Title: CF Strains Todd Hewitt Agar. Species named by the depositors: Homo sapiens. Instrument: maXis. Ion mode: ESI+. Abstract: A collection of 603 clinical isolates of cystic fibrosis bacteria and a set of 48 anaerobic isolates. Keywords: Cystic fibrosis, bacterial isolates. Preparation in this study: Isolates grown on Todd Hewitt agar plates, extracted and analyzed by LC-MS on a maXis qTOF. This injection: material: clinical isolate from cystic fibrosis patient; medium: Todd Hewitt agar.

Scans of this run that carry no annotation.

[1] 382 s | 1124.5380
    177.0624(8.2)
    452.2808(14.0)
    474.2562(12.3)
    537.7592(8.9)
    650.3105(8.8)
    672.3021(9.8)
    673.2728(100.0)
    674.2765(46.1)
    675.2752(16.6)
    676.2711(9.6)

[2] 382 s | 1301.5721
    247.0621(20.3)
    325.2741(100.0)
    326.2748(17.7)
    461.2767(17.3)
    474.2662(19.5)
    582.3010(15.4)
    633.2742(26.6)
    634.2890(17.5)
    650.3226(27.1)
    651.2877(75.3)

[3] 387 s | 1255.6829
    466.2891(12.9)
    467.2927(8.4)
    508.3046(9.7)
    592.3265(12.5)
    610.3350(46.9)
    611.3403(13.8)
    628.3466(100.0)
    629.3511(36.9)
    630.3541(6.7)
    650.3339(10.4)

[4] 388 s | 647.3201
    309.0162(11.4)
    325.2745(100.0)
    427.2223(17.5)
    445.2321(19.4)
    488.2756(13.8)
    530.2862(42.6)
    546.2517(28.6)
    614.3076(22.7)
    632.3312(13.5)
    633.3278(11.0)

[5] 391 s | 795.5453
    117.0941(11.2)
    325.2740(56.9)
    326.2790(19.3)
    466.2963(12.6)
    483.2038(10.3)
    488.2696(11.2)
    518.2798(10.3)
    649.8204(14.2)
    654.2745(10.9)
    795.5423(100.0)

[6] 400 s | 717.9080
    142.0273(27.0)
    304.7073(26.7)
    325.2733(89.4)
    326.2779(29.2)
    448.2809(33.2)
    449.2934(29.0)
    466.2955(90.5)
    467.3013(41.8)
    577.5167(100.0)
    578.5197(42.6)

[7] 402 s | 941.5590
    313.2702(15.1)
    325.2789(13.8)
    326.2702(12.8)
    433.2294(31.3)
    436.2837(13.7)
    466.3035(27.9)
    476.2770(96.7)
    477.2832(35.9)
    488.2760(100.0)
    489.2766(22.8)

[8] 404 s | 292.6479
    136.9314(71.7)
    154.9436(30.3)
    172.9511(32.3)
    190.9560(18.8)
    192.9556(29.3)
    210.9681(28.5)
    228.9786(40.8)
    233.1518(17.8)
    249.1859(100.0)
    250.1888(37.4)

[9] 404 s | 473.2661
    120.9670(8.0)
    140.0679(3.9)
    176.9903(7.4)
    195.0057(8.5)
    313.2757(8.7)
    373.3987(3.8)
    415.2217(12.5)
    433.2332(100.0)
    434.2328(7.5)
    449.1987(5.9)

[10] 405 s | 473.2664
    145.9977(5.5)
    195.0045(5.5)
    313.2711(8.5)
    353.2591(8.6)
    397.7726(7.1)
    411.3509(5.8)
    413.2635(8.5)
    415.2251(21.4)
    433.2316(100.0)
    434.2294(19.1)

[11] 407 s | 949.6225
    104.1090(11.2)
    313.2707(21.9)
    314.2808(10.9)
    436.2830(15.8)
    454.2924(59.5)
    455.3025(19.9)
    496.3386(100.0)
    497.3433(53.6)
    498.3451(10.5)
    518.3167(19.0)

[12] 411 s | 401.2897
    149.0150(12.4)
    179.9710(9.9)
    188.9694(12.2)
    193.0079(15.9)
    255.0221(9.7)
    296.3034(11.7)
    298.3082(11.0)
    338.8434(10.2)
    380.3184(11.5)
    401.2873(100.0)

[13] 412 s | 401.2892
    97.1031(15.4)
    118.0871(14.1)
    149.1026(14.1)
    174.0444(14.7)
    176.0696(15.6)
    222.0282(16.3)
    309.2429(13.8)
    311.1862(22.4)
    355.2184(13.2)
    401.2902(100.0)

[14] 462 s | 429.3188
    118.0729(8.3)
    125.1375(7.2)
    202.1052(8.5)
    209.1575(6.9)
    246.1081(8.6)
    261.8903(7.0)
    340.0453(7.1)
    341.2010(6.9)
    355.2207(8.9)
    429.3184(100.0)

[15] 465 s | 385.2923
    110.0965(10.5)
    165.1519(8.9)
    296.2956(7.7)
    311.1817(7.3)
    311.3045(7.7)
    324.3231(25.3)
    325.3362(8.1)
    342.1956(8.5)
    364.3195(9.9)
    385.2923(100.0)

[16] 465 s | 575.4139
    114.9206(10.8)
    168.9752(10.4)
    199.1396(12.0)
    263.1939(11.2)
    292.9312(12.8)
    376.2657(14.4)
    458.0836(12.4)
    469.9923(11.2)
    476.2535(12.2)
    575.4090(100.0)

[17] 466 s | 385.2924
    95.0880(12.4)
    109.1019(9.8)
    135.0045(9.8)
    189.0950(10.6)
    210.0780(13.0)
    324.3285(22.1)
    325.3262(9.8)
    380.0934(13.2)
    383.2430(13.0)
    385.2919(100.0)

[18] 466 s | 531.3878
    126.1064(13.3)
    127.0906(15.3)
    168.0748(12.9)
    253.0606(16.9)
    313.6734(14.7)
    319.1650(14.7)
    365.1998(16.5)
    379.2335(12.9)
    465.1228(13.5)
    531.3831(100.0)

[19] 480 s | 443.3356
    134.1028(7.2)
    196.0993(7.1)
    205.0858(9.7)
    218.1173(8.0)
    273.2178(8.1)
    299.2734(7.9)
    351.3132(10.3)
    372.1743(8.1)
    405.9506(9.1)
    443.3360(100.0)

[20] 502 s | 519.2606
    86.1088(11.1)
    93.0751(11.3)
    110.0592(12.0)
    178.9059(11.3)
    242.2837(13.4)
    252.0467(12.0)
    363.1739(15.2)
    410.2199(12.4)
    517.2968(12.5)
    519.2612(100.0)

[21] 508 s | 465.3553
    93.0713(7.0)
    123.0448(5.5)
    207.1011(4.9)
    286.8095(5.8)
    294.1105(6.5)
    353.2306(16.5)
    353.3252(6.8)
    354.2375(4.9)
    437.9314(5.3)
    465.3540(100.0)

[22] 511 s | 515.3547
    84.0843(13.7)
    175.0342(11.4)
    176.0562(13.1)
    179.1026(12.0)
    267.1566(11.6)
    308.1108(12.2)
    346.2273(11.4)
    445.7152(13.1)
    513.4109(13.5)
    515.3566(100.0)

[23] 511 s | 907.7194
    116.0678(5.9)
    327.0614(5.0)
    409.1687(4.8)
    410.8956(6.2)
    419.6987(5.5)
    465.3549(100.0)
    466.3570(27.6)
    467.3510(12.1)
    578.1585(4.9)
    740.2159(5.2)

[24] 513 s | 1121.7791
    217.1847(2.1)
    428.8713(2.1)
    464.9554(2.2)
    465.3547(100.0)
    466.2861(2.4)
    466.3572(22.9)
    467.3629(3.6)
    679.4200(46.4)
    680.4189(22.9)
    681.4227(5.7)

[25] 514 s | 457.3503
    137.0985(10.3)
    176.1514(10.4)
    180.1072(11.2)
    187.1268(13.2)
    188.0623(11.6)
    252.1100(12.9)
    311.0073(9.9)
    316.1821(10.1)
    363.2133(11.8)
    457.3507(100.0)

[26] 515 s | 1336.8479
    369.3234(9.7)
    560.4874(9.1)
    654.5978(11.1)
    678.2004(13.1)
    679.4167(100.0)
    680.4188(18.8)
    681.4232(12.2)
    683.4366(9.1)
    762.5099(9.1)
    1295.2407(9.7)

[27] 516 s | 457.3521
    141.0934(15.2)
    174.9319(11.7)
    177.1316(11.3)
    202.9028(13.1)
    239.0734(15.4)
    272.1219(15.4)
    279.1716(12.4)
    302.1352(12.6)
    430.2813(12.0)
    457.3488(100.0)

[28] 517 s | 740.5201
    120.9652(50.9)
    164.0096(100.0)
    551.5107(22.3)
    578.5250(37.8)
    599.5017(73.4)
    679.4335(38.6)
    680.4195(31.8)
    697.4849(32.3)
    738.5052(24.6)
    740.5295(52.6)

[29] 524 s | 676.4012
    98.9846(20.2)
    137.1355(17.7)
    285.0408(23.0)
    306.1702(32.8)
    364.2591(17.1)
    408.3374(16.0)
    495.2668(20.7)
    544.0380(16.8)
    617.3999(26.6)
    676.4008(100.0)

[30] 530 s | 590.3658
    218.1529(10.3)
    262.1432(27.6)
    280.1538(17.1)
    281.1444(18.5)
    418.2205(16.6)
    530.3506(21.3)
    531.3451(10.2)
    587.4114(20.4)
    588.4175(21.5)
    590.3676(100.0)
